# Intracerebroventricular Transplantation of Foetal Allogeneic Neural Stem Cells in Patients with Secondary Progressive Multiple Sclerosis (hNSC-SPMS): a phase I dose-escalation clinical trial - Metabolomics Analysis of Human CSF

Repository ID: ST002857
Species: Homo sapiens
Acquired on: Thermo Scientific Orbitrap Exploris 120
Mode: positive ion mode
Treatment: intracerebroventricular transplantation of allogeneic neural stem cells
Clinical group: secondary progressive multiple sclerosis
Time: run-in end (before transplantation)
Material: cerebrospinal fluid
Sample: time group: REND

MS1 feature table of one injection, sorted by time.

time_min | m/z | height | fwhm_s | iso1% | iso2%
1.85 | 108.0152 | 2.1e5 | 5 | - | -
1.85 | 721.2878 | 1.7e5 | 2 | - | -
1.85 | 255.1565 | 1.1e5 | 1 | - | -
1.85 | 283.1878 | 1.0e5 | 2 | - | -
1.85 | 126.0551 | 8.6e4 | 7 | - | -
1.85 | 160.9644 | 7.5e4 | 4 | - | -
1.85 | 213.1418 | 6.3e5 | 2 | - | -
1.85 | 68.9935 | 6.0e5 | 30 | - | -
1.85 | 90.5070 | 4.2e5 | 13 | - | -
1.85 | 102.0341 | 3.4e5 | 8 | - | -
1.85 | 115.9643 | 2.5e5 | 10 | - | -
1.85 | 104.5072 | 1.4e5 | 4 | - | -
1.85 | 830.0732 | 1.2e5 | 2 | - | -
1.85 | 169.1223 | 1.1e5 | 7 | - | -
1.85 | 185.0809 | 9.2e4 | 5 | - | -
1.85 | 143.0340 | 8.8e4 | 9 | - | -
1.86 | 102.5094 | 2.2e5 | 5 | - | -
1.86 | 172.0055 | 1.8e5 | 10 | - | -
1.86 | 126.9721 | 1.3e5 | 8 | - | -
1.86 | 98.0162 | 1.1e5 | 5 | - | -
1.86 | 152.0473 | 1.0e5 | 9 | - | -
1.86 | 169.0859 | 1.3e5 | 5 | - | -
1.87 | 98.0138 | 4.8e5 | 46 | - | -
1.87 | 766.7578 | 2.1e5 | 2 | 118 | -
1.87 | 485.1128 | 1.9e5 | 18 | - | -
1.87 | 93.5039 | 1.8e5 | 7 | - | -
1.87 | 667.1770 | 1.1e5 | 84 | - | -
1.87 | 859.3494 | 1.1e5 | 4 | - | -
1.87 | 518.3538 | 8.2e5 | 1 | - | -
1.87 | 562.3801 | 7.9e5 | 1 | - | -
1.87 | 523.3093 | 5.7e5 | 1 | - | -
1.87 | 361.2222 | 3.4e5 | 83 | - | -
1.87 | 109.5243 | 1.9e5 | 11 | - | -
1.87 | 257.1681 | 1.8e5 | 2 | - | -
1.87 | 862.6015 | 1.8e5 | 3 | - | -
1.87 | 763.9787 | 1.6e5 | 2 | 83 | -
1.87 | 330.1629 | 1.4e5 | 84 | - | -
1.87 | 112.5194 | 1.4e5 | 4 | - | -
1.87 | 112.9670 | 1.3e5 | 11 | - | -
1.87 | 110.0602 | 1.2e5 | 1 | - | -
1.87 | 767.2037 | 1.2e5 | 2 | - | -
1.87 | 224.0633 | 8.3e4 | 10 | - | -
1.87 | 171.9930 | 7.1e4 | 2 | - | -
1.88 | 99.0125 | 6.3e5 | 52 | - | -
1.88 | 606.4065 | 6.1e5 | 1 | - | -
1.88 | 611.3617 | 4.9e5 | 1 | - | -
1.88 | 89.0084 | 3.6e5 | 10 | - | -
1.88 | 111.9685 | 3.4e5 | 9 | - | -
1.88 | 321.1310 | 2.9e5 | 1 | - | -
1.88 | 766.9801 | 2.7e5 | 3 | - | -
1.88 | 859.6008 | 2.1e5 | 2 | - | -
1.88 | 966.4973 | 1.6e5 | 2 | - | -
1.88 | 859.2246 | 1.5e5 | 2 | - | -
1.88 | 117.9597 | 1.2e5 | 9 | - | -
1.88 | 766.6463 | 1.1e5 | 2 | - | -
1.88 | 158.9861 | 1.1e5 | 6 | - | -
1.88 | 178.9907 | 1.0e5 | 8 | - | -
1.88 | 101.5090 | 9.5e4 | 5 | - | -
1.88 | 441.1888 | 6.2e4 | 7 | - | -
1.88 | 966.6091 | 3.0e5 | 2 | - | -
1.88 | 862.7274 | 2.9e5 | 2 | - | -
1.88 | 114.0173 | 2.2e5 | 5 | - | -
1.88 | 862.3508 | 2.2e5 | 2 | 84 | -
1.88 | 764.2018 | 1.7e5 | 4 | - | -
1.88 | 119.0295 | 1.6e5 | 10 | - | -
1.88 | 172.1332 | 1.4e5 | 2 | - | -
1.88 | 115.0157 | 1.0e5 | 8 | - | -
1.89 | 441.2461 | 3.2e5 | 1 | - | -
1.89 | 113.0169 | 2.5e5 | 10 | - | -
1.89 | 170.0964 | 2.2e5 | 81 | - | -
1.89 | 194.1151 | 2.0e5 | 2 | - | -
1.89 | 267.0427 | 1.7e5 | 3 | - | -
1.89 | 764.0906 | 1.6e5 | 2 | 76 | -
1.89 | 328.9155 | 1.5e5 | 7 | - | -
1.89 | 908.8904 | 1.2e5 | 2 | - | -
1.89 | 167.9985 | 1.1e5 | 9 | - | -
1.89 | 953.8179 | 1.1e5 | 2 | - | -
1.89 | 837.9626 | 1.1e5 | 1 | - | -
1.89 | 838.0900 | 1.0e5 | 2 | - | -
1.89 | 265.1046 | 9.1e4 | 3 | - | -
1.89 | 129.9790 | 7.2e4 | 6 | - | -
1.89 | 94.0452 | 3.5e5 | 5 | - | -
1.89 | 90.0071 | 2.9e5 | 9 | - | -
1.89 | 862.4762 | 2.0e5 | 3 | - | -
1.89 | 117.5302 | 9.6e4 | 7 | - | -
1.89 | 561.1289 | 9.6e4 | 8 | - | -
1.89 | 341.3051 | 9.4e4 | 13 | - | -
1.89 | 859.8513 | 9.1e4 | 3 | - | -
1.89 | 167.1067 | 8.8e4 | 8 | - | -
1.89 | 282.2792 | 7.4e4 | 14 | - | -
1.89 | 76.0394 | 7.1e4 | 1 | - | -
1.89 | 249.5929 | 7.1e4 | 2 | - | -
1.89 | 217.0343 | 6.6e4 | 8 | - | -
1.89 | 110.5205 | 6.6e5 | 11 | - | -
1.89 | 426.2181 | 4.4e5 | 19 | - | -
1.89 | 90.0054 | 1.6e5 | 11 | - | -
1.89 | 114.9672 | 1.5e5 | 8 | - | -
1.89 | 594.1585 | 1.0e5 | 16 | - | -
1.89 | 281.1723 | 9.5e4 | 4 | - | -
1.89 | 764.5363 | 8.5e4 | 2 | - | -
